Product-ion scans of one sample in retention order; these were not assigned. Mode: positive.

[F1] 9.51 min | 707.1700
223.0644 ... 3
225.0446 ... 2
355.0691 ... 2
356.0686 ... 4
357.0708 ... 3
359.0276 ... 2
361.0226 ... 2
373.0954 ... 2
401.2900 ... 2
707.1694 ... 100

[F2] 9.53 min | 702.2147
223.0629 ... 50
281.0520 ... 19
285.0085 ... 24
299.0602 ... 35
341.0184 ... 21
355.0688 ... 100
356.0675 ... 41
359.0291 ... 22
371.0982 ... 31
429.0858 ... 30

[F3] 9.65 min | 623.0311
331.9542 ... 8
393.9683 ... 15
413.9781 ... 9
455.9844 ... 22
475.9898 ... 23
477.9873 ... 26
540.0070 ... 73
541.0076 ... 9
558.0173 ... 25
623.0328 ... 100

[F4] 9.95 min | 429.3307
107.9712 ... 3
123.0415 ... 5
139.0750 ... 4
427.3045 ... 12
429.3292 ... 100

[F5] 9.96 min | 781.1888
299.0594 ... 7
355.0723 ... 8
356.0727 ... 10
357.0614 ... 8
359.0271 ... 6
371.1016 ... 7
372.0978 ... 8
373.0966 ... 9
430.0899 ... 5
781.1887 ... 100

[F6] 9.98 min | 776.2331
223.0626 ... 25
299.0606 ... 44
355.0691 ... 100
356.0700 ... 31
357.0699 ... 18
359.0254 ... 24
371.0992 ... 43
372.0996 ... 19
429.0865 ... 34
445.1173 ... 19

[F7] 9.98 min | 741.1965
149.0430 ... 24
221.0823 ... 22
225.0395 ... 29
239.0969 ... 36
281.0499 ... 52
299.0615 ... 100
341.0127 ... 23
355.0671 ... 29
359.0284 ... 63
415.0371 ... 32

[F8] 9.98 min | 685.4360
429.3401 ... 16
486.2757 ... 6
514.2490 ... 7
551.2607 ... 7
597.0161 ... 5
685.4359 ... 100

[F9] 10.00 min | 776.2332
223.0633 ... 43
281.0509 ... 17
285.0121 ... 17
299.0616 ... 27
355.0691 ... 100
356.0696 ... 42
359.0304 ... 34
371.1009 ... 42
372.1003 ... 19
429.0903 ... 19

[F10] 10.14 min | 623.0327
331.9547 ... 14
393.9690 ... 15
415.9741 ... 13
455.9872 ... 15
475.9938 ... 15
477.9899 ... 25
540.0066 ... 81
541.0092 ... 12
558.0140 ... 24
623.0316 ... 100

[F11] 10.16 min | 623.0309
393.9704 ... 10
415.9734 ... 10
455.9843 ... 12
457.9789 ... 8
475.9913 ... 15
477.9889 ... 43
540.0060 ... 80
541.0042 ... 9
558.0185 ... 26
623.0322 ... 100

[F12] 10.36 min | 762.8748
186.1252 ... 74
228.8145 ... 67
244.1646 ... 68
273.1890 ... 79
364.2512 ... 76
385.1802 ... 58
467.3068 ... 100
467.8074 ... 70
583.3798 ... 66
759.5801 ... 76

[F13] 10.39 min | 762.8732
115.0749 ... 31
244.1671 ... 45
295.1169 ... 37
357.2047 ... 31
369.1902 ... 29
380.7610 ... 38
409.7575 ... 48
438.7895 ... 100
487.3520 ... 30
496.3257 ... 37

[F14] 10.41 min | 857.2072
299.0714 ... 5
355.0752 ... 8
356.0648 ... 8
357.0687 ... 14
358.0704 ... 5
371.1031 ... 7
373.1044 ... 11
374.0948 ... 5
855.2067 ... 100
857.2064 ... 58

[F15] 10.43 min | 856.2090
223.0646 ... 16
299.0616 ... 16
355.0678 ... 46
356.0648 ... 19
357.0684 ... 46
371.0998 ... 28
372.0995 ... 26
373.1005 ... 23
431.0898 ... 21
856.2117 ... 100

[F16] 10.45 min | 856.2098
299.0568 ... 15
355.0717 ... 29
356.0716 ... 28
357.0683 ... 41
359.0277 ... 16
372.0980 ... 19
373.0972 ... 29
430.0919 ... 18
447.1165 ... 20
856.2103 ... 100

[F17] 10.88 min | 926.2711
223.0630 ... 16
299.0623 ... 23
355.0690 ... 100
356.0702 ... 33
357.0692 ... 18
371.1018 ... 71
372.1005 ... 23
429.0905 ... 45
430.0861 ... 34
445.1197 ... 25

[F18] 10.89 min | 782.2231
117.0901 ... 100
209.8052 ... 50
267.1732 ... 72
410.9193 ... 51
438.2902 ... 79
497.3372 ... 56
779.4154 ... 62
779.5117 ... 66
780.5188 ... 68

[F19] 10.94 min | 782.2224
147.0078 ... 82
175.1316 ... 100
273.1858 ... 74
469.2010 ... 79
505.3493 ... 64
583.3710 ... 66
737.5126 ... 87
779.2849 ... 63
779.4252 ... 100
779.7791 ... 75

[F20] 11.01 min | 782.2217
186.1246 ... 81
302.1982 ... 62
437.2039 ... 63
438.7829 ... 85
467.8116 ... 72
496.3316 ... 67
525.8478 ... 63
658.9417 ... 63
779.3735 ... 65
779.5218 ... 100

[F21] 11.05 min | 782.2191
247.8306 ... 59
302.2024 ... 71
371.1571 ... 60
398.1860 ... 70
459.2157 ... 55
603.4143 ... 54
610.9293 ... 59
613.9498 ... 61
749.9286 ... 61
779.5482 ... 100

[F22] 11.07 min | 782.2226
226.9511 ... 88
286.8571 ... 61
325.2191 ... 78
331.2283 ... 52
467.3056 ... 60
480.2603 ... 50
612.4119 ... 52
779.5234 ... 100
782.2126 ... 69

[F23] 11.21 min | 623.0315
90.9748 ... 15
351.9577 ... 13
415.9801 ... 11
455.9825 ... 16
477.9882 ... 39
540.0051 ... 86
558.0173 ... 19
559.0204 ... 12
621.4993 ... 11
623.0285 ... 100

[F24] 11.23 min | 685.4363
685.4357 ... 100

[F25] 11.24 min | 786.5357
122.0939 ... 39
124.0854 ... 100
551.3276 ... 25
607.3865 ... 33
663.4547 ... 36
664.4642 ... 20
783.5367 ... 71
783.8721 ... 89
784.2076 ... 61
784.5436 ... 29

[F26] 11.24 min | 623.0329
289.9521 ... 15
295.1496 ... 10
393.9687 ... 26
415.9707 ... 11
475.9901 ... 12
477.9899 ... 27
540.0034 ... 100
540.9987 ... 12
558.0061 ... 27
623.0289 ... 82

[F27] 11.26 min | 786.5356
122.0943 ... 32
124.0859 ... 100
551.3307 ... 24
607.3862 ... 36
663.4540 ... 37
664.4510 ... 21
783.5405 ... 53
783.8678 ... 51
784.2064 ... 46
784.5396 ... 23

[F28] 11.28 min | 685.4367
685.4359 ... 100

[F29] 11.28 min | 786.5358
122.0951 ... 49
124.0858 ... 100
551.3290 ... 24
607.3915 ... 21
663.4510 ... 32
664.4537 ... 22
783.5381 ... 68
783.8724 ... 73
784.2081 ... 27
784.5471 ... 21

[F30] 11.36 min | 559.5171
90.9746 ... 15
158.9702 ... 7
179.0657 ... 6
216.9213 ... 8
226.9516 ... 9
231.0569 ... 5
267.1283 ... 6
297.1290 ... 5
557.2652 ... 5
559.5189 ... 100

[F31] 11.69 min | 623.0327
90.9769 ... 32
158.9615 ... 33
216.9205 ... 31
226.9521 ... 46
455.9855 ... 36
457.9851 ... 19
477.9916 ... 42
540.0081 ... 89
558.0188 ... 30
623.0339 ... 100

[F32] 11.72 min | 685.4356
158.9635 ... 3
209.0795 ... 3
226.9501 ... 8
268.1175 ... 2
278.1524 ... 2
307.1456 ... 2
343.2174 ... 2
479.1957 ... 2
683.3680 ... 2
685.4368 ... 100

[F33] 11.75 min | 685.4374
90.9734 ... 3
148.9766 ... 3
158.9632 ... 4
216.9198 ... 4
226.9514 ... 7
255.1213 ... 3
351.1709 ... 4
390.9696 ... 2
683.6254 ... 3
685.4371 ... 100

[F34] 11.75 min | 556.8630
90.9758 ... 50
216.9223 ... 37
218.9135 ... 19
226.9478 ... 100
252.9627 ... 32
295.1426 ... 23
321.1628 ... 28
341.1523 ... 22
352.0990 ... 31
555.2817 ... 52

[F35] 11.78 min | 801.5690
209.1328 ... 42
215.1460 ... 59
226.9477 ... 100
430.9027 ... 54
432.9214 ... 33
498.8979 ... 54
566.8849 ... 40
797.6390 ... 41
797.6967 ... 35
799.3828 ... 32

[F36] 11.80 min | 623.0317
90.9738 ... 20
181.0795 ... 13
216.9264 ... 21
226.9524 ... 33
416.9544 ... 15
455.9862 ... 20
477.9922 ... 20
540.0020 ... 70
558.0139 ... 17
623.0329 ... 100

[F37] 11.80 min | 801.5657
226.9505 ... 100
267.1744 ... 57
309.1381 ... 57
430.9143 ... 63
493.9648 ... 57
498.8961 ... 66
528.9760 ... 58
731.0038 ... 69
799.3956 ... 46
801.5703 ... 56

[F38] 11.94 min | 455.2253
64.9768 ... 21
80.9470 ... 28
90.9756 ... 100
123.0391 ... 23
158.9621 ... 37
184.8877 ... 19
216.9209 ... 19
237.1091 ... 24
267.1208 ... 21
455.2212 ... 19

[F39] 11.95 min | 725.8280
158.9655 ... 7
226.9507 ... 17
309.1302 ... 6
356.1438 ... 6
430.9043 ... 8
433.3128 ... 6
454.2825 ... 6
685.4339 ... 100
686.4333 ... 35
723.5969 ... 8

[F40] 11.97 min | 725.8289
64.9761 ... 7
226.9523 ... 21
352.8968 ... 19
420.8819 ... 16
425.2136 ... 7
685.4330 ... 100
686.4390 ... 28
687.4413 ... 10
723.3791 ... 9
725.8278 ... 12

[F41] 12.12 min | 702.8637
158.9621 ... 15
200.9525 ... 5
226.9503 ... 100
227.9529 ... 7
294.9360 ... 3
362.9241 ... 19
430.9094 ... 5
486.2610 ... 3
498.9109 ... 3
634.4341 ... 3

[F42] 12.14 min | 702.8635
90.9748 ... 7
158.9633 ... 16
226.9498 ... 100
294.9387 ... 9
362.9250 ... 22
363.9282 ... 2
430.9119 ... 11

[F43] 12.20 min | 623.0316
289.9417 ... 9
393.9719 ... 8
415.9713 ... 10
455.9838 ... 12
475.9930 ... 14
477.9885 ... 26
540.0057 ... 75
541.0098 ... 6
558.0156 ... 26
623.0321 ... 100

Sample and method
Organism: Homo sapiens
Mass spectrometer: maXis
Preparation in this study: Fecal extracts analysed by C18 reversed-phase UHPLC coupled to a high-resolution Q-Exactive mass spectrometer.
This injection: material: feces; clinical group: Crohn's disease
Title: IBD Severity Part 2 Human Samples
Keywords: Human, IBD, Fecal, Serum
